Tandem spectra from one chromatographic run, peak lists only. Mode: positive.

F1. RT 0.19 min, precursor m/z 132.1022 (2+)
<peaks>
(69.0710 32)
(70.6928 40)
(74.7601 34)
(78.1242 34)
(86.0971 999)
(87.0448 188)
(89.3175 40)
(114.0919 119)
(132.1021 265)
(138.5595 36)
</peaks>

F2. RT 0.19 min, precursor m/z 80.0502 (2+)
<peaks>
(53.0395 14)
(80.0503 999)
</peaks>

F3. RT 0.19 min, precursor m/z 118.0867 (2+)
<peaks>
(55.0551 318)
(56.0504 139)
(59.0500 52)
(72.0816 999)
(82.3883 49)
(86.1760 51)
(94.5788 48)
(100.0764 175)
(101.0604 411)
(118.0868 141)
</peaks>

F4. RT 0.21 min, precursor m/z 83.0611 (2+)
<peaks>
(77.9437 71)
(78.0836 56)
(78.1085 72)
(78.1505 55)
(83.0611 999)
(85.3399 59)
(85.3677 59)
(85.4667 59)
(89.3866 57)
(96.2292 54)
</peaks>

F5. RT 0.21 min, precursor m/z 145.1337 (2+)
<peaks>
(60.0453 48)
(69.0709 121)
(72.0453 65)
(77.8479 45)
(77.9440 44)
(78.0166 46)
(86.0972 999)
(121.9667 49)
(128.1074 713)
(145.1337 840)
</peaks>

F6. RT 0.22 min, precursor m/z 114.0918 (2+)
<peaks>
(68.0505 9)
(69.0709 45)
(77.7867 8)
(77.8232 9)
(79.0551 52)
(81.1953 8)
(96.0814 39)
(96.2174 9)
(97.0653 9)
(114.0918 999)
</peaks>

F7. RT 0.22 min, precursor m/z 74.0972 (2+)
<peaks>
(56.0504 118)
(57.0343 56)
(74.0972 999)
(77.8352 11)
(77.8780 12)
(77.9159 11)
(81.3783 11)
(81.4192 14)
(85.1207 11)
(85.1586 11)
</peaks>

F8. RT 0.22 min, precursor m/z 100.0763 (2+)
<peaks>
(55.0551 92)
(56.0504 151)
(75.3106 17)
(75.3156 16)
(78.6181 15)
(82.0657 43)
(82.1540 17)
(83.0861 122)
(85.9017 17)
(100.0763 999)
</peaks>

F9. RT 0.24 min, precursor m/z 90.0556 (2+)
<peaks>
(70.0658 74)
(72.0816 999)
(90.0553 36)
</peaks>

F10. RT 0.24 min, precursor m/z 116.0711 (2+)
<peaks>
(70.0660 999)
(116.0711 340)
</peaks>

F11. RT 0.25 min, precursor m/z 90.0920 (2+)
<peaks>
(70.0660 91)
(72.0816 999)
(73.0656 44)
(74.6740 36)
(77.9521 52)
(77.9575 34)
(81.4557 35)
(85.1955 34)
(85.2009 41)
(90.0920 630)
</peaks>

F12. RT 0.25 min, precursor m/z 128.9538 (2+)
<peaks>
(62.9827 171)
(77.9871 39)
(77.9923 28)
(81.4919 29)
(85.2382 33)
(85.3066 28)
(93.5499 30)
(96.2230 26)
(107.8756 27)
(128.9538 999)
</peaks>

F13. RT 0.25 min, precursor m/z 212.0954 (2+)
<peaks>
(58.0661 47)
(70.0661 35)
(72.0816 40)
(75.3377 12)
(78.8919 12)
(88.0763 12)
(121.7818 11)
(123.0115 39)
(195.1125 120)
(212.0953 999)
</peaks>

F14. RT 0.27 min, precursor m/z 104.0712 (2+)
<peaks>
(58.0661 999)
(69.0342 165)
(77.9397 147)
(77.9471 123)
(80.6365 120)
(85.4066 151)
(86.0607 468)
(87.0447 790)
(104.0712 404)
(121.7796 225)
</peaks>

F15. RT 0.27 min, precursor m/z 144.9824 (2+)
<peaks>
(62.9299 406)
(69.0709 112)
(72.0453 104)
(78.6053 41)
(85.9135 53)
(86.0971 640)
(103.9565 102)
(121.9665 999)
(128.1072 501)
(144.9825 214)
</peaks>

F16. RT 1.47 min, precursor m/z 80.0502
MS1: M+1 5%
<peaks>
(53.0396 13)
(80.0503 999)
</peaks>

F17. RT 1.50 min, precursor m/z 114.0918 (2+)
<peaks>
(69.0706 59)
(77.5547 14)
(77.5633 13)
(77.6199 14)
(79.0551 56)
(81.1370 12)
(96.0814 57)
(97.0655 11)
(107.8809 13)
(114.0918 999)
</peaks>

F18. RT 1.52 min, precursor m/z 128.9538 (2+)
<peaks>
(62.9825 188)
(65.7214 19)
(74.4053 20)
(81.1236 20)
(81.1612 26)
(84.8737 21)
(86.3653 19)
(88.8879 25)
(97.7455 19)
(128.9538 999)
</peaks>

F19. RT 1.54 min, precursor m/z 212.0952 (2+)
<peaks>
(58.0661 46)
(59.0500 7)
(72.0816 47)
(81.0029 7)
(84.7823 7)
(88.0766 16)
(90.0921 25)
(123.0110 35)
(153.4599 7)
(212.0952 999)
</peaks>

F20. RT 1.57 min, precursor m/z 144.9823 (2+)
<peaks>
(62.9300 457)
(86.0970 102)
(103.9562 38)
(121.9665 999)
(128.1072 93)
(144.9827 87)
</peaks>

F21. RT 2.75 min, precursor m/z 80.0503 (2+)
<peaks>
(53.0395 17)
(80.0502 999)
</peaks>

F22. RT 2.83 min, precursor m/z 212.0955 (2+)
<peaks>
(58.0661 43)
(72.0815 41)
(77.1787 9)
(77.9398 10)
(80.6255 9)
(84.4534 9)
(90.0918 34)
(92.5756 8)
(123.0114 31)
(212.0952 999)
</peaks>

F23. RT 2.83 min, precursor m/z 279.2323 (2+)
<peaks>
(67.0551 704)
(79.0550 193)
(81.0706 743)
(95.0861 533)
(109.1018 253)
(123.1170 164)
(137.1325 149)
(149.0238 206)
(261.2214 151)
(279.2320 999)
</peaks>

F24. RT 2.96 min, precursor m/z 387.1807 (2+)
<peaks>
(79.0550 63)
(95.0497 32)
(103.0547 39)
(105.0704 999)
(121.0651 65)
(387.1803 86)
</peaks>

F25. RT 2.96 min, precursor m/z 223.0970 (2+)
<peaks>
(67.0551 107)
(81.0708 122)
(93.0704 119)
(95.0861 117)
(121.0288 131)
(149.0235 999)
(163.1484 144)
(177.0547 440)
(187.1486 111)
(205.1593 114)
</peaks>

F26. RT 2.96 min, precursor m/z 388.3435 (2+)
<peaks>
(55.0552 258)
(71.0863 172)
(101.0601 277)
(105.0706 148)
(111.0445 304)
(129.0549 999)
(147.0653 657)
(241.1804 154)
(259.1905 315)
(371.3154 482)
</peaks>

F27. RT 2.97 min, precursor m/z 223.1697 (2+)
<peaks>
(81.0706 130)
(93.0703 137)
(95.0860 151)
(121.0287 105)
(149.0235 999)
(163.1482 131)
(177.0547 381)
(187.1484 111)
(205.1590 138)
(223.1698 245)
</peaks>

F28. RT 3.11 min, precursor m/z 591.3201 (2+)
<peaks>
(55.0559 44)
(180.1017 27)
(197.1076 86)
(211.1230 63)
(299.1391 251)
(301.1555 48)
(318.1608 25)
(466.2339 794)
(591.3175 999)
</peaks>

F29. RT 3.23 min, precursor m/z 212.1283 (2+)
<peaks>
(55.0551 261)
(83.0862 227)
(98.0606 47)
(124.1124 43)
(126.0915 582)
(138.1277 71)
(152.1070 60)
(166.1229 125)
(194.1177 999)
(212.1282 662)
</peaks>

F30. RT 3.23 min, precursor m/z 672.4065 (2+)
<peaks>
(73.0291 59)
(87.0447 129)
(89.0603 620)
(95.0499 43)
(111.0443 52)
(133.0861 349)
(177.1122 88)
(655.3823 112)
(663.8959 721)
(672.4082 999)
</peaks>

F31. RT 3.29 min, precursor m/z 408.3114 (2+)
<peaks>
(81.0708 131)
(91.0549 123)
(105.0706 157)
(145.1017 129)
(309.2582 185)
(337.2535 338)
(355.2634 999)
(373.2744 695)
(391.2842 504)
(408.3152 824)
</peaks>

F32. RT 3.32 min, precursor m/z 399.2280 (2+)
<peaks>
(107.0497 630)
(108.0813 501)
(150.0919 128)
(168.1020 894)
(274.1436 184)
(275.1752 195)
(293.1860 680)
(382.2199 183)
(390.7336 86)
(399.2283 999)
</peaks>

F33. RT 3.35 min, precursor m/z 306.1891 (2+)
<peaks>
(55.0551 75)
(120.0811 118)
(121.0881 63)
(122.0920 70)
(126.0914 56)
(138.0918 41)
(167.0899 43)
(180.1020 746)
(181.1055 999)
(306.1858 333)
</peaks>

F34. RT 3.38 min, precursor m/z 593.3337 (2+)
<peaks>
(136.0758 79)
(180.1019 55)
(211.1231 200)
(225.1387 93)
(269.1287 97)
(343.1654 220)
(344.1731 594)
(468.2496 145)
(469.2574 89)
(593.3335 999)
</peaks>

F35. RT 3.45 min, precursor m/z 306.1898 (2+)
<peaks>
(55.0552 51)
(120.0811 114)
(121.0880 71)
(122.0920 73)
(126.0917 56)
(127.0951 33)
(180.1021 684)
(181.1054 999)
</peaks>

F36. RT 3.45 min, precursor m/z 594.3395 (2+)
<peaks>
(136.0759 71)
(211.1228 131)
(212.1275 111)
(225.1377 65)
(343.1649 73)
(344.1720 323)
(345.1765 308)
(469.2533 118)
(470.2607 66)
(594.3370 999)
</peaks>

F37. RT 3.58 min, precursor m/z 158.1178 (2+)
<peaks>
(55.0551 55)
(69.0707 89)
(70.0659 38)
(72.0817 19)
(84.0814 19)
(97.0654 130)
(97.1017 33)
(112.1124 101)
(140.1071 486)
(158.1177 999)
</peaks>

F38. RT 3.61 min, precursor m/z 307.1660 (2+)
<peaks>
(55.0551 114)
(122.0967 498)
(126.0916 51)
(136.0759 53)
(164.0709 98)
(164.1071 95)
(182.0809 52)
(182.1178 999)
(247.1806 206)
(307.1656 51)
</peaks>

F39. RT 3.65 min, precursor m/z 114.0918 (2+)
<peaks>
(55.0549 11)
(68.0502 12)
(69.0707 50)
(72.0815 6)
(79.0550 83)
(96.0812 48)
(97.0652 16)
(114.0917 999)
</peaks>

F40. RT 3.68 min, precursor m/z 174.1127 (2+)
<peaks>
(69.0706 60)
(72.0816 157)
(86.0971 999)
(118.0863 60)
(128.1072 668)
(132.1020 415)
(156.1020 110)
(174.1125 47)
</peaks>

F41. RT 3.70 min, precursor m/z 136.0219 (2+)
<peaks>
(65.0395 9)
(91.0547 13)
(95.0496 11)
(109.0112 73)
(136.0217 999)
</peaks>

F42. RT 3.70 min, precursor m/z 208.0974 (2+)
<peaks>
(103.0547 123)
(120.0811 999)
(162.0911 246)
(166.0864 391)
(208.0961 95)
</peaks>

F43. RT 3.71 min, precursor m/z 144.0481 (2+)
<peaks>
(98.0966 9)
(99.0268 14)
(112.0219 18)
(113.0298 258)
(126.0375 120)
(126.0918 50)
(144.0479 999)
</peaks>

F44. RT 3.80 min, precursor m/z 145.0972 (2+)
<peaks>
(70.0659 125)
(88.0762 999)
(114.0557 36)
(127.0949 67)
(145.0974 97)
</peaks>

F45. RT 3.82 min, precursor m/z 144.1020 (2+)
<peaks>
(70.0658 40)
(98.0969 188)
(113.0297 607)
(126.0373 277)
(126.0915 926)
(144.1018 999)
</peaks>

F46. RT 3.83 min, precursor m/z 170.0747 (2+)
<peaks>
(54.0347 30)
(55.0426 29)
(81.0453 188)
(82.0533 66)
(83.6584 13)
(83.6774 14)
(122.0714 104)
(123.0793 424)
(170.0746 999)
</peaks>

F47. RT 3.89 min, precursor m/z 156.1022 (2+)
<peaks>
(69.0707 138)
(86.0971 334)
(95.0861 73)
(97.0652 52)
(110.0604 59)
(126.0917 49)
(128.1071 120)
(138.0911 107)
(139.0755 51)
(156.1021 999)
</peaks>

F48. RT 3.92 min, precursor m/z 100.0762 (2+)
<peaks>
(55.0551 21)
(56.0504 119)
(70.0660 9)
(72.0816 24)
(82.0659 41)
(83.0862 12)
(100.0763 999)
</peaks>

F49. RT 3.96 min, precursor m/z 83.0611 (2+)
<peaks>
(70.7856 47)
(73.8501 43)
(73.8628 44)
(73.8669 43)
(77.0640 44)
(77.1119 52)
(77.1329 57)
(77.1537 44)
(80.6204 44)
(83.0611 999)
</peaks>

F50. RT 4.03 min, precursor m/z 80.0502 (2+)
<peaks>
(53.0395 15)
(80.0502 999)
</peaks>

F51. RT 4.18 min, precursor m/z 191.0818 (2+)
<peaks>
(84.3648 7)
(91.0548 69)
(116.0500 43)
(117.0450 22)
(118.0654 91)
(127.0872 15)
(145.0400 22)
(145.0762 37)
(173.0712 32)
(191.0827 999)
</peaks>

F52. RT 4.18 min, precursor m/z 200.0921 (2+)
<peaks>
(84.0451 111)
(98.0607 41)
(126.0916 103)
(140.0706 120)
(154.0863 999)
(182.0810 63)
(200.0916 444)
</peaks>

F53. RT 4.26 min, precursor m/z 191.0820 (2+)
<peaks>
(91.0548 70)
(111.0923 13)
(116.0496 45)
(117.0452 33)
(118.0655 102)
(127.0869 19)
(145.0399 36)
(145.0764 36)
(173.0716 28)
(191.0830 999)
</peaks>

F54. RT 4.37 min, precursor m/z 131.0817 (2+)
<peaks>
(70.0295 36)
(70.0659 180)
(88.0763 999)
(114.0555 40)
(131.0816 118)
</peaks>

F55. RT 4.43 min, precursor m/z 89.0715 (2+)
<peaks>
(72.0452 999)
(89.0716 150)
</peaks>

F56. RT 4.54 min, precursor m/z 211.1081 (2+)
<peaks>
(111.0557 70)
(121.0761 136)
(133.1012 92)
(147.1170 118)
(165.1024 84)
(167.0814 149)
(193.0987 148)
(193.1199 135)
(197.0559 70)
(211.1089 999)
</peaks>

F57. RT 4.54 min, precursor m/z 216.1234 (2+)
<peaks>
(55.0552 120)
(100.0764 153)
(104.0715 128)
(112.0760 127)
(113.0603 106)
(156.1019 999)
(170.1178 182)
(174.1124 452)
(198.1128 189)
(216.1229 571)
</peaks>

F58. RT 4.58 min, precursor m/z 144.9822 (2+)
<peaks>
(62.9298 484)
(86.0608 104)
(103.9563 62)
(121.9663 999)
(144.9821 144)
</peaks>

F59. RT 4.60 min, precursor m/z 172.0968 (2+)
<peaks>
(70.0660 160)
(84.0814 756)
(88.0762 668)
(95.0496 172)
(112.0758 153)
(126.0914 999)
(130.0862 589)
(131.0816 664)
(154.0859 389)
(172.0968 574)
</peaks>

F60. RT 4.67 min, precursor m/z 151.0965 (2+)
<peaks>
(57.0343 999)
(59.0499 192)
(73.0293 75)
(75.0448 946)
(91.0397 57)
(93.0554 70)
(111.0444 44)
(133.0863 124)
(151.0969 49)
</peaks>

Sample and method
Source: Homo sapiens
Instrument: Thermo Q Exactive HF hybrid Orbitrap
Clinical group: peanut allergic
Material: feces
This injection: allergic infant: Allergic 8 yrs; chromatography: HILIC; SeQuant ZIC-pHILIC (150 x 2.1 mm,5um)
Title: Stool global metabolite levels in peanut allergy (Part 2)
